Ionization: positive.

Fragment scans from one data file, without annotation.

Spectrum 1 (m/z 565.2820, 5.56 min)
565.2812 (I=100)

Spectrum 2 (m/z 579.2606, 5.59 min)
579.2603 (I=100)
544.2785 (I=1)
461.2339 (I=1)
444.2675 (I=1)
353.2079 (I=1)
265.1635 (I=1)
257.2281 (I=1)
219.1281 (I=1)
217.1052 (I=1)
161.1111 (I=1)
133.0882 (I=1)
131.0634 (I=1)
87.0382 (I=1)

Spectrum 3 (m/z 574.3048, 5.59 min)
574.3030 (I=100)
559.2729 (I=5)
558.2784 (I=16)
557.2781 (I=62)
377.3063 (I=2)
319.1378 (I=10)
305.1505 (I=3)
275.1132 (I=2)
231.0798 (I=5)
221.1340 (I=2)
177.1097 (I=3)
173.0668 (I=3)
133.0844 (I=15)
111.0406 (I=2)
103.0389 (I=2)
91.0740 (I=3)
90.0667 (I=4)
89.0582 (I=8)

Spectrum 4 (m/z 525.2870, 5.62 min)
525.2854 (I=100)

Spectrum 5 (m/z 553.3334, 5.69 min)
553.3336 (I=100)
441.2491 (I=1)
440.2478 (I=3)
343.1988 (I=3)
326.1796 (I=2)
325.1855 (I=4)
309.1461 (I=1)
267.1331 (I=1)
239.1358 (I=1)
230.1600 (I=1)
229.1543 (I=6)
212.1040 (I=1)
211.1420 (I=1)
167.0757 (I=1)
87.0531 (I=1)
70.0638 (I=3)

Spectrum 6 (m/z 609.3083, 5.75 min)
609.3078 (I=100)

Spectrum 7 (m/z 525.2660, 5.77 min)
518.6081 (I=12)
518.0873 (I=7)
510.2474 (I=9)
473.1964 (I=13)
464.2538 (I=16)
451.2700 (I=12)
409.1823 (I=8)
372.8009 (I=8)
308.2687 (I=8)
245.1172 (I=22)
233.1180 (I=14)
177.1053 (I=15)
169.0887 (I=17)
153.9034 (I=37)
118.0826 (I=7)
88.0726 (I=35)
72.0789 (I=100)
71.9216 (I=13)

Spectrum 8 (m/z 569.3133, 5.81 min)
569.3112 (I=100)

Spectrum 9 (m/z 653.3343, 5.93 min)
653.3337 (I=100)

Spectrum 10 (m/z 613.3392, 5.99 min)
613.3379 (I=100)

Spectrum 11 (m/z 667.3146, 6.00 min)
667.3129 (I=100)
660.0114 (I=1)
615.3668 (I=1)
611.3071 (I=1)
609.2982 (I=1)
584.2706 (I=1)
330.1938 (I=1)
89.0545 (I=1)

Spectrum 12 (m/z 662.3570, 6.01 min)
662.3571 (I=100)
648.3172 (I=3)
647.3279 (I=8)
646.3445 (I=14)
645.3322 (I=31)
406.0556 (I=2)
363.1585 (I=3)
319.1197 (I=2)
310.1901 (I=2)
239.1532 (I=2)
207.1239 (I=2)
199.0967 (I=3)
177.1145 (I=7)
173.0748 (I=2)
133.0835 (I=3)
103.0351 (I=5)
89.0571 (I=4)
87.0406 (I=5)

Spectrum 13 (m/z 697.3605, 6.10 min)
697.3605 (I=100)

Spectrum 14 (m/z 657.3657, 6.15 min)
657.3654 (I=100)

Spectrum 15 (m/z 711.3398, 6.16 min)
711.3383 (I=100)
696.3579 (I=1)
676.3734 (I=1)
566.6050 (I=1)

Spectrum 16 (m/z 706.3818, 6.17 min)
706.3795 (I=100)
699.8313 (I=3)
691.3600 (I=9)
690.3656 (I=14)
689.3536 (I=24)
672.3364 (I=7)
671.3585 (I=3)
644.3423 (I=4)
566.2732 (I=5)
453.2307 (I=7)
284.1447 (I=3)
251.0926 (I=11)
191.0824 (I=4)
177.1124 (I=12)
133.0832 (I=29)
119.0649 (I=6)
111.0417 (I=4)
81.0682 (I=4)

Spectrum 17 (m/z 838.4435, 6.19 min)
838.4413 (I=100)
821.4240 (I=2)
741.3950 (I=2)
644.3169 (I=5)
643.3237 (I=14)
610.3376 (I=5)
609.3390 (I=8)
596.3193 (I=2)
595.3222 (I=9)
594.3198 (I=21)
593.2836 (I=3)
496.2815 (I=4)
397.1955 (I=4)
366.2176 (I=3)
365.2119 (I=6)
337.2193 (I=5)
230.1086 (I=3)
183.1447 (I=3)

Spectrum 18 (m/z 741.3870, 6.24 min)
741.3864 (I=100)

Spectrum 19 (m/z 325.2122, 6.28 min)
325.2103 (I=100)
279.1993 (I=1)
237.1569 (I=2)
226.8637 (I=1)
213.1402 (I=2)
212.1450 (I=4)
211.1430 (I=11)
210.0813 (I=1)
207.1790 (I=1)
177.1281 (I=1)
154.0725 (I=1)
106.0507 (I=2)
97.0735 (I=6)
89.0227 (I=1)
70.0603 (I=1)
69.0643 (I=1)
55.0518 (I=1)

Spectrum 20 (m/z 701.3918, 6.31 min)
701.3901 (I=100)

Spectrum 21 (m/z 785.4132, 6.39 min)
785.4118 (I=100)

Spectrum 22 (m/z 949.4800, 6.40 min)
949.4766 (I=100)
919.5139 (I=1)
842.7589 (I=4)
771.1931 (I=1)
654.2404 (I=1)
615.7604 (I=1)
541.1057 (I=2)

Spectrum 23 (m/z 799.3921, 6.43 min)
799.3897 (I=100)
741.3751 (I=5)
718.3955 (I=5)
697.7992 (I=3)
655.4072 (I=2)
630.9569 (I=3)
568.3640 (I=2)
535.3128 (I=1)
526.5580 (I=2)
357.0259 (I=7)
347.1917 (I=7)
265.1429 (I=2)
227.1730 (I=2)
212.0581 (I=3)
210.1136 (I=5)
179.0688 (I=3)
143.9972 (I=1)
129.0486 (I=3)

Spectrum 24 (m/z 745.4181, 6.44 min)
745.4166 (I=100)

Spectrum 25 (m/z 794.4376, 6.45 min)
794.4358 (I=100)
778.4144 (I=9)
777.3961 (I=14)
763.4200 (I=2)
759.3938 (I=4)
660.1818 (I=2)
573.3125 (I=2)
547.3369 (I=3)
540.2646 (I=2)
272.1712 (I=3)
250.1452 (I=2)
235.1177 (I=2)
199.0877 (I=2)
181.7986 (I=2)
173.0749 (I=2)
157.0812 (I=3)
103.0355 (I=3)
89.0539 (I=4)

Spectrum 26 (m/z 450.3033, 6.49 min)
243.1584 (I=4)
221.1358 (I=8)
199.1210 (I=8)
177.1100 (I=44)
175.0922 (I=5)
155.0972 (I=15)
134.0882 (I=7)
133.0840 (I=82)
124.0797 (I=6)
117.0888 (I=4)
102.0660 (I=16)
91.0721 (I=6)
90.0609 (I=5)
89.0584 (I=100)
87.0437 (I=4)
80.0529 (I=9)
73.0623 (I=7)
73.0252 (I=7)

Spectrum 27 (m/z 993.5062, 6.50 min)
993.5065 (I=100)
935.5066 (I=2)
764.7961 (I=2)
748.1978 (I=1)
553.5917 (I=1)
405.2119 (I=1)
375.1884 (I=1)

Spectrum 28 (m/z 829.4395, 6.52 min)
829.4385 (I=100)

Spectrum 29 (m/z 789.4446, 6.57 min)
789.4446 (I=100)

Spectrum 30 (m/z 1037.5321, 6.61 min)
1037.5341 (I=100)
1028.9565 (I=1)
982.9453 (I=1)
972.7411 (I=1)
969.7233 (I=1)
925.4972 (I=1)

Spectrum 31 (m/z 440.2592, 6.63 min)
440.2566 (I=100)
425.2681 (I=2)
422.2564 (I=3)
406.2179 (I=2)
400.0733 (I=3)
388.3111 (I=1)
387.2357 (I=1)
370.1468 (I=1)
352.1083 (I=1)
314.6959 (I=2)
270.1208 (I=1)
242.0791 (I=1)
233.0593 (I=1)
111.0323 (I=2)

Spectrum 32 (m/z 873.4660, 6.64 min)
873.4642 (I=100)

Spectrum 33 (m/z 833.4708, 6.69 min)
833.4700 (I=100)

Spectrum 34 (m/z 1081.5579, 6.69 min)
1081.5568 (I=100)
1039.2194 (I=1)
1024.6450 (I=2)
951.2702 (I=1)
477.2824 (I=1)

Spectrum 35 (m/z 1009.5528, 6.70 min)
1009.5728 (I=100)

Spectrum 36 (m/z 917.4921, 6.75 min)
917.4905 (I=100)

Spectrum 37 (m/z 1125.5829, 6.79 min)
1069.0872 (I=17)
1039.3016 (I=7)
1039.2386 (I=18)
1019.4966 (I=44)
1012.3420 (I=12)
998.8691 (I=49)
950.9567 (I=22)
870.1301 (I=9)
857.4437 (I=24)
819.2137 (I=41)
745.3821 (I=37)
684.4639 (I=73)
631.7436 (I=14)
618.2212 (I=39)
437.2252 (I=22)
270.8900 (I=12)
131.0992 (I=8)
113.0468 (I=100)

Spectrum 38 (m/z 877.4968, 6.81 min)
877.4958 (I=100)

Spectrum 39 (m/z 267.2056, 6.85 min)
267.2054 (I=100)
227.9501 (I=1)
153.1366 (I=4)
133.9707 (I=1)
132.9664 (I=1)
97.0734 (I=4)

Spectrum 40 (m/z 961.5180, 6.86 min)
961.5165 (I=100)

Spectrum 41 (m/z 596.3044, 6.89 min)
596.3030 (I=100)
587.2480 (I=4)
582.2903 (I=6)
578.2670 (I=2)
569.3318 (I=1)
537.7285 (I=5)
531.2823 (I=2)
469.1071 (I=4)
467.1359 (I=4)
459.2698 (I=3)
398.2965 (I=4)
352.0607 (I=2)
320.1655 (I=2)
312.7424 (I=1)
283.1727 (I=2)
255.9818 (I=5)
255.0312 (I=2)
207.1095 (I=2)

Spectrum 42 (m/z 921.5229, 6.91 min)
921.5199 (I=100)

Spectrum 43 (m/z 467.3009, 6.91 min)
467.2995 (I=13)
461.7707 (I=20)
461.2688 (I=56)
459.7794 (I=12)
459.2819 (I=26)
458.7904 (I=41)
451.2717 (I=7)
450.7758 (I=22)
450.2777 (I=37)
232.1292 (I=17)
221.1379 (I=20)
210.1138 (I=16)
199.1242 (I=7)
188.1002 (I=12)
177.1113 (I=43)
166.0929 (I=6)
133.0844 (I=83)
89.0587 (I=100)

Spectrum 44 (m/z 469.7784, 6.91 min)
469.7811 (I=20)
462.7883 (I=8)
462.2799 (I=12)
461.7545 (I=36)
461.2592 (I=73)
349.1787 (I=7)
276.1570 (I=18)
259.1498 (I=7)
254.1306 (I=8)
232.1222 (I=23)
231.1254 (I=7)
188.1057 (I=26)
179.1227 (I=9)
177.1017 (I=19)
133.0843 (I=100)
90.0658 (I=18)
89.1188 (I=11)
89.0596 (I=49)

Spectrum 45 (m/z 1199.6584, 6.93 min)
1075.2424 (I=26)
1064.1952 (I=40)
1050.5515 (I=26)
1025.5416 (I=100)
1006.0472 (I=52)
818.8624 (I=74)
757.3914 (I=23)
742.4780 (I=68)
742.3771 (I=47)
690.4089 (I=25)
616.5924 (I=80)
607.2933 (I=34)
480.1365 (I=36)
465.3275 (I=27)
463.7650 (I=27)
445.9109 (I=37)
350.7571 (I=51)
116.0997 (I=34)

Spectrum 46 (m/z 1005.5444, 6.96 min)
1005.5434 (I=100)

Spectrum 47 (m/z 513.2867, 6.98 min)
455.2577 (I=5)
414.7191 (I=5)
414.2197 (I=16)
246.1181 (I=14)
245.1123 (I=100)
199.1413 (I=13)
171.1470 (I=18)
72.0794 (I=5)
70.0642 (I=9)

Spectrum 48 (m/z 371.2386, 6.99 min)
371.2371 (I=100)
201.1519 (I=2)
198.0130 (I=2)
109.0718 (I=2)
88.0796 (I=1)

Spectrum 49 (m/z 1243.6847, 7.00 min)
1056.9956 (I=70)
1049.5177 (I=18)
1047.0411 (I=76)
936.4980 (I=55)
845.4280 (I=26)
844.4850 (I=77)
667.3934 (I=27)
650.9138 (I=14)
323.0468 (I=100)
243.1487 (I=45)
160.9772 (I=15)
108.8854 (I=14)

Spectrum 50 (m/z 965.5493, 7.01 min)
965.5453 (I=100)

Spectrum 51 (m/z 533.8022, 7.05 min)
533.8043 (I=70)
527.7902 (I=7)
526.7921 (I=11)
526.2753 (I=21)
525.7919 (I=40)
525.2900 (I=100)
503.7776 (I=6)
481.2742 (I=10)
463.7458 (I=7)
437.2370 (I=7)
393.2014 (I=6)
361.2059 (I=7)
287.1416 (I=8)
252.1229 (I=6)
177.1111 (I=14)
133.0846 (I=38)
117.0915 (I=9)
89.0598 (I=54)

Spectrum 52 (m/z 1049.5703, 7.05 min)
1049.5704 (I=100)

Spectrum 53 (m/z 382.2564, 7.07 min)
382.2506 (I=100)
367.2217 (I=37)
366.2351 (I=14)
365.2633 (I=20)
364.2477 (I=63)
346.2454 (I=11)
296.1828 (I=19)
296.1153 (I=7)
294.9822 (I=10)
294.1485 (I=9)
277.2189 (I=39)
259.2057 (I=16)
239.9993 (I=7)
135.0701 (I=7)
131.0871 (I=22)
106.0455 (I=29)
89.0599 (I=9)
84.0877 (I=21)

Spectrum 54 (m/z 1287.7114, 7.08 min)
1023.5594 (I=27)
1019.4309 (I=100)
994.4920 (I=54)
961.5224 (I=53)
946.5150 (I=39)
682.3511 (I=19)
567.2722 (I=87)
566.2668 (I=43)
470.1995 (I=87)
417.1378 (I=61)
402.1828 (I=17)
395.1521 (I=29)
315.1837 (I=37)
299.0892 (I=17)
227.1219 (I=67)
141.0491 (I=57)
131.0652 (I=70)
119.0437 (I=34)

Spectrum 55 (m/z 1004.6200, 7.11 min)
1004.6199 (I=100)
989.5894 (I=1)
988.5925 (I=3)
987.5935 (I=5)
529.3175 (I=1)
441.2717 (I=1)
265.1548 (I=1)
219.1163 (I=1)
177.1105 (I=3)
175.0937 (I=1)
133.0822 (I=3)
89.0583 (I=1)
87.0450 (I=1)
59.0465 (I=1)

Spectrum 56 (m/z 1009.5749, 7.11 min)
1010.0344 (I=1)
1009.5726 (I=100)

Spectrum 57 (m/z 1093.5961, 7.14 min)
1093.5944 (I=100)

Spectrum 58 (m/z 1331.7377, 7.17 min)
1006.5234 (I=62)
935.5074 (I=25)
866.9526 (I=15)
866.7834 (I=13)
828.5796 (I=18)
813.4314 (I=35)
801.2073 (I=16)
728.3787 (I=15)
719.0829 (I=13)
538.2998 (I=22)
487.2483 (I=100)
431.2044 (I=56)
421.1673 (I=22)
215.0934 (I=49)
190.9025 (I=12)
145.1008 (I=79)
137.0490 (I=29)
87.0445 (I=39)

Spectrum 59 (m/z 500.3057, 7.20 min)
483.2897 (I=27)
482.2130 (I=18)
468.2740 (I=18)
466.2767 (I=60)
465.2642 (I=59)
412.7188 (I=14)
399.1194 (I=26)
362.2309 (I=16)
360.1980 (I=25)
350.2377 (I=14)
343.1437 (I=32)
333.1786 (I=25)
311.2048 (I=20)
245.1392 (I=29)
221.1471 (I=14)
201.1141 (I=100)
117.0800 (I=28)
73.0247 (I=25)

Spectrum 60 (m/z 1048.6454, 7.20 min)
1048.6428 (I=100)
1033.6228 (I=1)
1032.6266 (I=3)
1031.6176 (I=5)
942.9229 (I=1)
661.3918 (I=1)
573.3602 (I=1)
273.1618 (I=1)
265.1620 (I=1)
177.1124 (I=2)
133.0861 (I=6)
117.0926 (I=1)
89.0569 (I=4)

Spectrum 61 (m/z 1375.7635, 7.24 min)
1073.5603 (I=28)
1059.3442 (I=66)
639.2709 (I=32)
551.3102 (I=47)
550.2463 (I=21)
508.4419 (I=100)
330.1617 (I=41)
266.8076 (I=20)
243.1156 (I=92)
226.1029 (I=21)
201.0914 (I=56)
173.0776 (I=24)
171.0592 (I=32)
135.0843 (I=45)
134.0937 (I=18)
95.0464 (I=32)
83.0092 (I=36)
73.0274 (I=82)

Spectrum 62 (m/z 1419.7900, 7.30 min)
1082.2316 (I=17)
1057.6764 (I=20)
970.4212 (I=41)
801.4365 (I=79)
744.4276 (I=24)
625.3256 (I=40)
466.2788 (I=36)
443.2878 (I=19)
378.3938 (I=25)
307.1025 (I=22)
287.1293 (I=86)
227.1089 (I=30)
177.1112 (I=74)
175.0949 (I=11)
133.0869 (I=100)
117.0864 (I=43)
89.0542 (I=19)
56.0447 (I=18)

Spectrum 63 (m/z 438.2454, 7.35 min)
438.2445 (I=100)
422.3467 (I=3)
422.2568 (I=13)
421.2238 (I=2)
420.2266 (I=7)
402.2419 (I=2)
395.2167 (I=2)
394.2365 (I=2)
379.2587 (I=3)
378.2647 (I=3)
364.2003 (I=3)
347.2254 (I=2)
336.1347 (I=3)
334.1523 (I=5)
273.1175 (I=2)
195.1131 (I=3)
143.1241 (I=2)
119.0864 (I=3)

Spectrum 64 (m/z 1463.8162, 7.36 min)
1023.5294 (I=16)
875.0789 (I=14)
864.9368 (I=14)
813.4397 (I=16)
741.3569 (I=43)
680.8994 (I=95)
634.4806 (I=12)
623.6020 (I=52)
551.2482 (I=100)
489.2545 (I=21)
464.2475 (I=42)
435.2144 (I=21)
429.2809 (I=23)
346.7921 (I=14)
219.0762 (I=32)
217.0957 (I=12)
200.0951 (I=53)
140.0731 (I=43)

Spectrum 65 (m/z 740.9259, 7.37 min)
740.9255 (I=100)
734.4116 (I=3)
733.9256 (I=7)
733.4125 (I=21)
732.9183 (I=33)
732.4124 (I=52)
731.9505 (I=2)
613.3428 (I=6)
526.2779 (I=2)
419.2160 (I=3)
305.1599 (I=6)
261.1287 (I=7)
177.1134 (I=4)
175.0900 (I=4)
133.0837 (I=10)
131.0674 (I=3)
89.0576 (I=19)
87.0414 (I=4)

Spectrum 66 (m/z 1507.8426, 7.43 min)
1085.9635 (I=16)
986.3564 (I=100)
945.5074 (I=24)
875.3953 (I=26)
812.3792 (I=16)
741.4072 (I=17)
725.3743 (I=28)
569.2673 (I=27)
563.6989 (I=30)
556.3186 (I=17)
509.2851 (I=24)
387.2004 (I=26)
199.0933 (I=37)
177.1102 (I=27)
175.0876 (I=46)
113.0532 (I=17)
66.1191 (I=26)
64.4413 (I=18)

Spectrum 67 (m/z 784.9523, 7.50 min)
784.9503 (I=100)
777.9593 (I=8)
777.4443 (I=22)
776.9372 (I=26)
776.4350 (I=40)
658.3721 (I=3)
635.3907 (I=3)
569.3226 (I=4)
525.2822 (I=4)
481.2592 (I=3)
393.6942 (I=3)
375.1968 (I=2)
261.1238 (I=3)
221.1424 (I=3)
177.1116 (I=4)
160.0968 (I=2)
133.0834 (I=22)
89.0564 (I=13)

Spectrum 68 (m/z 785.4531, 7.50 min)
785.4540 (I=100)
778.4483 (I=5)
777.9509 (I=5)
777.4399 (I=17)
776.9432 (I=29)
776.4392 (I=24)
614.3415 (I=6)
569.3152 (I=3)
525.2806 (I=3)
481.2649 (I=3)
463.2517 (I=3)
437.2376 (I=3)
349.1906 (I=3)
265.1639 (I=6)
177.1114 (I=6)
133.0842 (I=14)
89.0590 (I=22)
87.0406 (I=5)

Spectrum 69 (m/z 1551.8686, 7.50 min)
1005.5527 (I=25)
996.7614 (I=9)
918.4446 (I=42)
752.8510 (I=37)
664.4036 (I=11)
510.2763 (I=73)
492.2357 (I=23)
463.2349 (I=11)
237.0814 (I=17)
212.6090 (I=8)
193.3449 (I=88)
180.1216 (I=11)
173.3662 (I=56)
167.0724 (I=12)
133.0868 (I=78)
114.7519 (I=26)
89.0564 (I=100)
86.2316 (I=27)

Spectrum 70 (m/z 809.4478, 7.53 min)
809.4433 (I=100)
803.4741 (I=1)
802.2909 (I=1)
613.3262 (I=1)
526.2936 (I=1)
349.2008 (I=1)
177.1077 (I=1)

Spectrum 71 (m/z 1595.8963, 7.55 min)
1049.5325 (I=61)
1033.6254 (I=19)
1033.5361 (I=26)
977.4277 (I=100)
923.4166 (I=19)
923.3173 (I=59)
771.2927 (I=18)
599.3267 (I=33)
328.2028 (I=42)
203.1555 (I=26)
193.0390 (I=63)
186.3832 (I=17)
177.1133 (I=65)
133.0870 (I=64)
121.5688 (I=21)
105.6862 (I=16)
89.0559 (I=45)
85.4758 (I=22)

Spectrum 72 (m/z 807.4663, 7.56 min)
807.4599 (I=100)
799.9489 (I=8)
799.4609 (I=14)
798.9653 (I=14)
798.4427 (I=14)
787.9268 (I=3)
769.6450 (I=4)
657.3509 (I=5)
613.3354 (I=7)
570.3119 (I=5)
569.3176 (I=5)
327.2012 (I=4)
230.1407 (I=4)
177.1120 (I=16)
133.0840 (I=23)
90.0601 (I=3)
89.0566 (I=24)
87.0419 (I=4)

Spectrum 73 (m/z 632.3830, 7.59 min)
632.3756 (I=100)
615.3467 (I=8)
595.7908 (I=17)
579.3563 (I=7)
553.3350 (I=4)
538.4151 (I=6)
503.3039 (I=12)
459.2921 (I=5)
378.2371 (I=6)
333.1942 (I=6)
245.1306 (I=11)
201.1156 (I=25)
173.9992 (I=5)
134.0923 (I=9)
133.0844 (I=26)
88.1071 (I=21)
88.0712 (I=5)
72.0821 (I=14)

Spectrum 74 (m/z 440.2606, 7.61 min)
440.2571 (I=100)
428.8721 (I=2)
425.2543 (I=4)
424.2628 (I=5)
424.1685 (I=5)
423.1828 (I=1)
422.2483 (I=14)
404.2482 (I=1)
394.2094 (I=4)
375.2411 (I=4)
335.2073 (I=6)
277.1530 (I=3)
207.0600 (I=2)
196.0937 (I=2)
194.0621 (I=2)
143.1263 (I=3)
